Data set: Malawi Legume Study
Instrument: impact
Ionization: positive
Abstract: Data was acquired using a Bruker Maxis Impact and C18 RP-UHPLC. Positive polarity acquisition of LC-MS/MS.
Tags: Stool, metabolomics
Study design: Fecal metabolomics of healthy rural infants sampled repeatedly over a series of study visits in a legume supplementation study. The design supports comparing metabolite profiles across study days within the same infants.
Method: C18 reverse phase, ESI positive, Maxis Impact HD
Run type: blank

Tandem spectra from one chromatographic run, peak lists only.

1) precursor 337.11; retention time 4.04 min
m/z	337.11	335.14	337.20	254.41	312.91	104.11	241.01	134.99	255.39	233.08
relative abundance	100	13	12	11	10	9	9	8	8	8

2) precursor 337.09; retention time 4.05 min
m/z	337.11	131.42	292.95	214.96	181.09	258.96	157.05	263.92	291.16	332.22
relative abundance	100	17	14	13	12	12	11	11	10	10

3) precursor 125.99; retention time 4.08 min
m/z	84.97	126.06	102.98	115.04	85.97	124.04	103.53	126.11	109.11	110.98
relative abundance	100	9	8	8	7	7	6	6	5	5

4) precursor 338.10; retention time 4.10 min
m/z	338.11	331.22	314.98	84.97	181.13	303.48	313.51	270.86	267.09	280.93
relative abundance	100	42	40	38	37	36	31	29	28	27

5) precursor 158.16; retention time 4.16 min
m/z	158.16	158.13	125.01	139.05	107.00	146.97	143.03	148.02	76.52	102.10
relative abundance	100	15	14	12	12	12	10	10	9	9

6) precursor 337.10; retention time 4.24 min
m/z	337.11	331.21	145.00	282.56	318.53	337.06	125.07	313.20	274.97	324.14
relative abundance	100	16	9	9	9	9	8	8	7	7

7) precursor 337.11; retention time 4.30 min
m/z	337.11	213.18	105.54	258.47	313.02	273.05	286.10	261.04	337.21	307.08
relative abundance	100	11	9	9	8	8	8	7	7	7

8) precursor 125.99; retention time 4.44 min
m/z	84.97	120.98	102.98	126.07	115.04	112.01	125.99	102.99	108.04
relative abundance	100	23	16	10	8	7	6	5	4

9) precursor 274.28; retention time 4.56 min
m/z	274.28	256.26	166.01	168.01	181.18	181.99	214.92	241.55	103.01	268.94
relative abundance	100	12	11	11	11	11	11	10	9	9

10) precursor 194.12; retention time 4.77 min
m/z	194.12	135.05	181.51	97.07	140.96	180.58	145.96	156.01	145.02	152.97
relative abundance	100	28	11	8	7	7	7	7	6	5

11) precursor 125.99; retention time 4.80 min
m/z	84.97	102.98	84.51	83.94	97.03	113.54	83.82	126.06	112.97
relative abundance	100	19	6	6	5	5	5	4	4

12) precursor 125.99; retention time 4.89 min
m/z	84.97	126.07	120.99	102.97	112.04	85.97	97.07	126.05	120.97
relative abundance	100	15	13	10	9	8	7	7	6

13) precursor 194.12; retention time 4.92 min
m/z	194.12	135.05	178.00	182.54	194.08	107.05	181.45	135.09	169.95	188.93
relative abundance	100	16	9	6	6	6	6	6	5	4

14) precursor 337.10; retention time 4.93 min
m/z	337.11	106.04	331.98	331.22	332.23	162.05	313.03	248.88	295.12	337.41
relative abundance	100	15	10	10	10	9	9	8	8	8

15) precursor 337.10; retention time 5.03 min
m/z	337.11	321.01	317.04	306.97	298.84	303.51	260.40	305.23	313.06	276.10
relative abundance	100	11	6	6	6	6	5	5	5	5

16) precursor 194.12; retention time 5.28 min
m/z	194.12	135.05	171.02	190.51	169.99	194.08	182.07	191.59	154.01	162.19
relative abundance	100	28	12	11	9	9	9	9	8	7

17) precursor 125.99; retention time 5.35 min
m/z	84.97	102.98	103.98	120.98	126.07	126.10	121.00	125.96
relative abundance	100	26	9	8	8	6	5	4

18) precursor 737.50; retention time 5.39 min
m/z	737.51	237.96	688.67	306.01	180.98	316.41	646.96	693.07	723.06	452.95
relative abundance	100	14	13	12	11	11	11	10	9	9

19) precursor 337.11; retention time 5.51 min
m/z	337.10	337.16	319.19	293.45	138.02	227.14	250.43	308.90	95.01	170.06
relative abundance	100	11	11	9	8	8	8	8	8	8

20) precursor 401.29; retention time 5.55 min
m/z	401.29	83.09	280.07	347.96	348.13	342.11	309.90	293.88	117.97	379.77
relative abundance	100	19	14	13	12	11	10	10	10	10

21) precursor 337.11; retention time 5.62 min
m/z	337.11	321.07	152.94	210.95	275.05	266.93	337.21	155.09	189.01	149.08
relative abundance	100	10	9	9	8	8	7	7	7	7

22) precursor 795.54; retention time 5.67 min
m/z	795.54	795.44	405.05	612.23	742.11	538.52	539.53	757.52	99.09	537.10
relative abundance	100	7	6	6	6	6	5	5	5	5

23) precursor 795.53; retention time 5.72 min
m/z	795.54	545.06	653.90	518.19	378.07	515.79	390.44	595.01	795.48	131.98
relative abundance	100	8	7	7	6	6	5	5	5	5

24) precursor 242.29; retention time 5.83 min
m/z	242.29	207.15	85.10	97.11	242.12	177.49	218.10	158.99	180.00	218.14
relative abundance	100	13	12	10	10	9	9	7	7	7

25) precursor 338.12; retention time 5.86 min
m/z	338.11	290.95	336.13	324.63	278.42	228.98	282.91	235.05	185.05	331.04
relative abundance	100	49	44	42	35	30	29	28	27	26

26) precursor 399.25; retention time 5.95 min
m/z	299.17	399.25	199.08	125.00	225.10	255.13	387.52	101.10	337.11	300.17
relative abundance	100	50	40	14	11	11	11	10	9	9

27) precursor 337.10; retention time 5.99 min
m/z	337.11	137.06	331.22	198.95	276.90	337.25	136.92	193.04	118.01	323.59
relative abundance	100	12	10	7	7	7	6	6	5	5

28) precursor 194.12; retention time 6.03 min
m/z	194.12	135.05	162.12	147.11	191.11	170.95	170.97	136.09	189.00	83.03
relative abundance	100	36	13	9	9	8	8	6	6	5

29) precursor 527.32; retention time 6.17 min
m/z	341.31	508.31	342.31	527.31	510.30	340.30	278.00	353.31	509.31	503.49
relative abundance	100	20	19	15	13	12	12	11	10	10

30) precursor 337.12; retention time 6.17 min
m/z	337.11	177.96	193.84	285.11	86.10	321.33	335.30	145.99	232.92	210.97
relative abundance	100	12	12	12	10	9	9	8	8	8

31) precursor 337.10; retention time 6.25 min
m/z	337.11	89.07	263.82	269.12	165.07	313.09	324.73	333.23	337.28	172.96
relative abundance	100	10	9	9	9	8	8	8	8	8

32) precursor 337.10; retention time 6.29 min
m/z	337.11	295.11	294.47	314.98	259.13	320.87	265.05	337.33	161.97	284.22
relative abundance	100	12	8	8	7	7	7	7	6	6

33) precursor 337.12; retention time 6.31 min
m/z	337.11	274.07	250.95	234.93	319.07	219.21	98.10	124.99	323.23	337.26
relative abundance	100	13	11	11	10	9	7	7	7	7

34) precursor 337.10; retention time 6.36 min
m/z	337.11	161.98	337.07	314.22	184.93	238.89	287.88	149.14	135.01	219.92
relative abundance	100	11	9	8	8	7	7	7	6	6

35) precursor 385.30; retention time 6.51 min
m/z	385.29	324.33	146.05	327.20	226.44	352.02	346.90	385.19	98.10	322.99
relative abundance	100	12	11	10	10	9	8	8	8	8

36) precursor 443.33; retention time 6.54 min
m/z	443.33	413.79	434.28	419.86	184.33	348.18	293.87	382.89	361.16	435.30
relative abundance	100	10	10	9	8	8	7	7	7	7

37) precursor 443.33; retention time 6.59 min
m/z	443.34	207.03	87.05	228.97	408.25	400.87	238.84	256.51	298.95	307.20
relative abundance	100	9	7	7	7	6	6	6	6	6

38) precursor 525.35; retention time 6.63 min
m/z	341.31	525.35	342.31	354.30	106.06	173.03	355.28	138.11	281.21	310.04
relative abundance	100	31	25	22	19	18	12	12	11	11

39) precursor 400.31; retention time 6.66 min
m/z	400.31	180.01	289.14	331.23	339.17	388.01	115.97	313.92	400.49	325.88
relative abundance	100	29	29	28	28	27	24	24	24	23

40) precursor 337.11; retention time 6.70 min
m/z	337.11	337.21	306.91	80.96	319.99	227.04	130.06	337.18	263.12	295.15
relative abundance	100	12	10	10	9	8	8	8	7	7

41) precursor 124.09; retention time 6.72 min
m/z	124.09	115.97	84.05	120.98	124.07	107.07
relative abundance	100	8	6	5	5	4

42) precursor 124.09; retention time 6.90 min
m/z	124.09	124.04	84.97	116.98
relative abundance	100	17	5	4

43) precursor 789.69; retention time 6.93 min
m/z	184.08	789.69	787.66	427.06	140.08	236.94	687.70	136.92	159.93	167.99
relative abundance	100	40	25	12	10	10	7	7	7	7

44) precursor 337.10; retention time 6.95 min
m/z	337.10	337.25	298.05	219.19	151.10	267.25	291.01	129.92	201.00	277.18
relative abundance	100	16	11	9	9	9	9	8	8	8

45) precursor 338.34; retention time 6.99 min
m/z	338.35	338.11	321.31	114.14	303.31	83.09	219.22	110.11	137.14	109.09
relative abundance	100	76	37	25	22	15	15	15	15	14

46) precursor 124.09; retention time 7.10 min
m/z	124.09	115.97	116.98	102.97	124.04	123.71
relative abundance	100	10	10	9	7	5

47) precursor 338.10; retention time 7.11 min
m/z	338.11	295.18	206.02	317.22	277.04	242.59	193.13	151.12	333.11	204.11
relative abundance	100	33	32	31	26	25	25	24	24	22

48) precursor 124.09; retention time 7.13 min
m/z	124.09	117.96	124.04	84.97	116.98	124.22
relative abundance	100	5	4	4	4	4

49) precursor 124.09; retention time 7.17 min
m/z	124.09	104.55	90.95
relative abundance	100	7	6

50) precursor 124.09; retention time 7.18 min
m/z	124.09	96.05
relative abundance	100	5

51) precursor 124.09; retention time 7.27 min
m/z	124.09	83.07	80.06	116.97	115.97
relative abundance	100	9	7	6	5

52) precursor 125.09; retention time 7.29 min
m/z	125.07	125.10	84.97	81.04	102.98	121.64	116.98
relative abundance	100	67	44	39	24	14	13

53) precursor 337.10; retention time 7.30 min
m/z	337.11	335.20	335.31	257.04	82.95	166.05	135.01	272.91	335.25	107.97
relative abundance	100	10	9	8	7	7	7	7	7	6

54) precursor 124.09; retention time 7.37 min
m/z	124.09	115.97	108.94	124.04	116.97
relative abundance	100	7	6	4	3

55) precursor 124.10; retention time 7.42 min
m/z	124.09	115.96	124.06	84.97
relative abundance	100	6	6	5

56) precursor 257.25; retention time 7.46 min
m/z	257.25	85.11	103.08	240.24	129.10	121.09	257.10	109.09	111.08	123.12
relative abundance	100	15	14	13	12	11	10	10	9	9

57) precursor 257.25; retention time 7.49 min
m/z	257.25	117.10	181.16	97.11	111.08	93.08	135.12	158.94	171.98	125.10
relative abundance	100	17	17	14	11	10	10	9	9	8

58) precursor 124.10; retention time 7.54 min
m/z	124.09	83.07	124.26	79.06	84.05
relative abundance	100	12	7	6	6

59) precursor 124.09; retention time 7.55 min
m/z	124.09	124.07	107.70	83.06	123.97	84.05	102.98	116.98	124.05	115.97
relative abundance	100	10	5	4	4	3	3	3	3	3

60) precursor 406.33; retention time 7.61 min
m/z	406.33	184.07	360.32	360.35	163.92	192.97	361.88	265.27	395.77	136.94
relative abundance	100	16	11	10	9	8	7	7	7	6

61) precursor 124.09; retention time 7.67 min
m/z	124.09	115.97	107.07
relative abundance	100	8	4

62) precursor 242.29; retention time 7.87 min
m/z	242.28	143.06	188.13	185.90	192.87	145.98	242.07
relative abundance	100	11	8	5	5	5	4

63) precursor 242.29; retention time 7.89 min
m/z	242.29	85.11	242.26	109.97	132.97	218.89	184.89	207.13
relative abundance	100	19	15	9	9	8	7	6

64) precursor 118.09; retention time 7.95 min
m/z	118.09	94.95	76.94	117.97	118.13	118.06	78.95
relative abundance	100	12	6	6	4	4	3

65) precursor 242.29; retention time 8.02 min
m/z	242.29	203.87	186.97	239.99	184.89	242.24	165.97	215.89
relative abundance	100	12	8	7	7	6	5	5

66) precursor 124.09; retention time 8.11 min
m/z	124.09	83.07	123.97	107.07	124.17	116.98
relative abundance	100	8	7	5	4	4

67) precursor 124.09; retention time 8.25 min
m/z	124.09	124.06	116.98	112.05
relative abundance	100	6	4	4

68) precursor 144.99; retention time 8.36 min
m/z	121.97	144.98	131.97	122.98	123.97	116.97
relative abundance	100	26	12	4	4	4

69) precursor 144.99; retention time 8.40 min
m/z	121.97	144.99	86.07	85.05	122.97	145.15	121.95	104.05	131.97
relative abundance	100	14	12	11	10	8	7	5	5

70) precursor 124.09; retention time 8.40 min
m/z	124.09	124.06	115.98	123.98	124.28
relative abundance	100	3	1	1	1

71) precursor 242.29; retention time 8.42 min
m/z	242.29	107.97	220.89	160.94	184.89	80.95	116.98	220.97
relative abundance	100	12	9	6	5	5	5	4

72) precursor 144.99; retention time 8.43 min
m/z	121.97	144.99	123.97	119.98	116.98	131.97
relative abundance	100	21	13	7	6	5

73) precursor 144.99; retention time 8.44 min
m/z	121.97	144.98	117.98	131.98	90.63	117.97	123.98	131.97	133.97	103.96
relative abundance	100	33	10	8	6	5	5	5	4	4

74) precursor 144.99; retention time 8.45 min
m/z	121.97	144.99	131.97	124.20	122.97
relative abundance	100	40	14	6	5

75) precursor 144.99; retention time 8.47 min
m/z	121.97	144.98	131.97	123.97	122.04	123.96	85.05
relative abundance	100	20	12	8	5	4	3

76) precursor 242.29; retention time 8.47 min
m/z	242.29	85.11	184.90	211.02
relative abundance	100	8	6	6

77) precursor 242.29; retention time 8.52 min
m/z	242.29	210.89	242.16	242.01	223.21	242.21	182.98	184.89	190.87	203.00
relative abundance	100	11	8	8	6	6	5	5	5	4

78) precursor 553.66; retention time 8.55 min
m/z	550.63	551.63	298.35	551.72	551.37	551.03	216.92	551.56	190.91	551.31
relative abundance	100	83	17	16	12	11	10	10	9	9

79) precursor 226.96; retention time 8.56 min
m/z	90.98	158.97	179.98	140.97	203.00	142.95	180.98	220.91	113.09	163.97
relative abundance	100	12	11	8	8	8	7	7	6	6

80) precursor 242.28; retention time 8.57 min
m/z	242.29	202.90	172.97	165.14	144.08	175.96	184.89
relative abundance	100	10	8	8	5	5	5

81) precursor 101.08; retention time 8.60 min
m/z	101.08	101.06	98.01	80.01	101.11	91.51
relative abundance	100	23	20	12	10	7

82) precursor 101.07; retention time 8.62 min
m/z	101.08	99.01	90.01	101.11	94.94
relative abundance	100	12	8	8	7

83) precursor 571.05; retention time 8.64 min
m/z	571.06	570.72	184.89	571.37	570.93	284.81	235.91	79.17	90.98	568.48
relative abundance	100	62	24	13	11	10	9	9	9	8

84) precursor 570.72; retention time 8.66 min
m/z	570.72	571.05	568.56	184.89	343.53	258.89	343.22	94.07	117.10	269.87
relative abundance	100	49	14	13	6	6	6	5	5	5

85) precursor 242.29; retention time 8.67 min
m/z	242.29	242.00	85.11	172.99	184.89
relative abundance	100	8	8	7	5

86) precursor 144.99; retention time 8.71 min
m/z	121.97	144.99	131.97	123.97	145.11	122.97	119.98
relative abundance	100	25	11	5	4	2	2

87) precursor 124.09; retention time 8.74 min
m/z	124.09	83.07	123.97	86.14	75.70	78.90	116.95	116.98
relative abundance	100	4	3	2	2	1	1	1

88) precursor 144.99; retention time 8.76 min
m/z	121.97	144.99	131.97	123.97	104.05	145.07
relative abundance	100	47	10	5	4	2

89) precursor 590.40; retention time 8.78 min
m/z	587.55	588.56	590.07	590.74	590.41	226.96	576.58	352.91	117.10	184.89
relative abundance	100	74	64	46	45	18	16	14	13	13

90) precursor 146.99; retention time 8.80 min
m/z	123.97	146.99	121.97	133.97	147.09	123.93
relative abundance	100	47	11	11	5	5

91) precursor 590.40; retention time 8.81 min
m/z	587.55	590.07	590.40	588.55	590.75	184.89	352.83	284.82	478.75	236.25
relative abundance	100	77	64	56	16	12	11	10	10	8

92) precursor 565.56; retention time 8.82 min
m/z	282.28	565.57	310.31	283.28	184.89	226.96	284.82	299.31	352.81	353.81
relative abundance	100	95	74	29	27	25	24	24	20	18

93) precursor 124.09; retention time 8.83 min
m/z	124.09	123.97	115.97	83.07	116.98	123.95
relative abundance	100	3	2	2	2	1

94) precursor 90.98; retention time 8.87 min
m/z	88.01	89.01
relative abundance	100	59

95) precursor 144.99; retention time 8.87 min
m/z	121.97	144.99	131.97	123.97	133.97	131.95	121.94	122.98	145.06
relative abundance	100	26	13	5	4	3	2	2	2

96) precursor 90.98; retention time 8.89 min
m/z	88.01	88.51	89.01
relative abundance	100	68	45

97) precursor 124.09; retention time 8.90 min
m/z	124.09	104.07	116.97	124.12	124.04	83.07	123.97	124.23	84.06
relative abundance	100	3	2	2	2	2	2	1	1

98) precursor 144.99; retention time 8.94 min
m/z	121.97	144.99	131.97	123.97	119.98	144.83	133.96	122.98	118.97	145.09
relative abundance	100	23	11	3	2	2	2	2	1	1

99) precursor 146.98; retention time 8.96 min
m/z	123.97	146.99	121.97	147.07	134.97	119.98	133.97	105.60	121.95	124.98
relative abundance	100	26	14	7	6	5	5	4	4	4

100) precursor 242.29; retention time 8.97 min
m/z	242.29	85.11	242.21	242.24	185.89	218.02	228.90	241.90
relative abundance	100	13	6	6	5	5	4	4

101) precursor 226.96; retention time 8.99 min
m/z	90.98	158.97	132.97	179.99	184.21	118.97	143.96	161.97	158.24	143.00
relative abundance	100	18	11	11	6	6	5	5	4	4

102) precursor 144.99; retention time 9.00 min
m/z	121.97	144.99	131.97	122.97	123.97	133.96	122.96	121.92	104.05	121.94
relative abundance	100	35	12	6	5	4	3	2	2	1

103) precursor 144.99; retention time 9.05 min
m/z	121.97	144.99	123.97	131.97	144.96	103.96	119.98	122.97	85.05	121.94
relative abundance	100	23	12	6	6	5	4	3	3	3

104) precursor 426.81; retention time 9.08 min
m/z	90.98	284.81	310.84	91.99	184.89	302.83	226.94	190.91	312.84	81.07
relative abundance	100	14	10	10	10	10	9	8	7	7

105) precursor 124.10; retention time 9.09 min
m/z	124.09	123.97	115.97	107.07	116.98
relative abundance	100	2	2	2	1

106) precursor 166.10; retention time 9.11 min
m/z	166.10	124.09	125.09	119.33	148.10	124.17	124.06	166.06	166.18
relative abundance	100	39	12	9	7	7	5	5	5

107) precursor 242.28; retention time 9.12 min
m/z	242.29	146.10	184.89	128.07
relative abundance	100	6	5	4

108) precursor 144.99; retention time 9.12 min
m/z	121.97	144.99	131.97	91.26	133.97	103.96	116.97	117.97	123.96
relative abundance	100	18	10	3	2	2	1	1	1

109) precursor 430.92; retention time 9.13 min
m/z	226.96	184.90	319.30	158.97	429.27	346.80	430.99	429.32	337.33	227.54
relative abundance	100	17	16	15	12	12	10	10	10	9

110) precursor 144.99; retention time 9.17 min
m/z	121.97	144.99	131.97	85.05	123.94	133.00	123.97	85.45	122.97	94.95
relative abundance	100	30	10	2	2	2	2	2	2	1

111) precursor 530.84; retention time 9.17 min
m/z	226.96	158.97	190.90	90.98	191.91	76.51	184.89	531.00	393.14	192.08
relative abundance	100	22	21	17	17	13	12	11	10	10

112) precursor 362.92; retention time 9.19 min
m/z	226.95	90.98	158.97	158.92	361.25	184.88	280.82	299.20	314.84	198.87
relative abundance	100	91	73	17	12	9	8	8	8	7

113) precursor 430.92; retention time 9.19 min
m/z	226.95	90.98	429.29	227.95	365.82	382.76	190.90	184.89	190.02	360.96
relative abundance	100	32	14	9	9	8	6	6	6	6

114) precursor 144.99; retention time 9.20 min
m/z	121.97	144.99	123.97	131.97	122.98	108.95	117.99	103.96	110.59	139.98
relative abundance	100	28	12	10	2	1	1	1	1	1

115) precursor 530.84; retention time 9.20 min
m/z	226.96	158.97	90.99	191.91	210.91	184.89	192.90	418.73	80.95	198.99
relative abundance	100	40	25	16	14	12	11	9	8	8

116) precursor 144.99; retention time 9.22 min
m/z	121.97	144.99	131.97	122.98	123.97	121.95	133.97	80.95	103.95	116.98
relative abundance	100	26	13	3	3	2	2	2	1	1

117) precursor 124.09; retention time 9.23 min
m/z	124.09	123.97	87.94	83.07	124.15	123.87
relative abundance	100	3	2	2	1	1

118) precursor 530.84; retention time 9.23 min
m/z	226.95	158.97	90.98	209.92	488.99	227.96	346.42	120.99	190.92	326.94
relative abundance	100	31	26	12	7	7	7	7	7	6
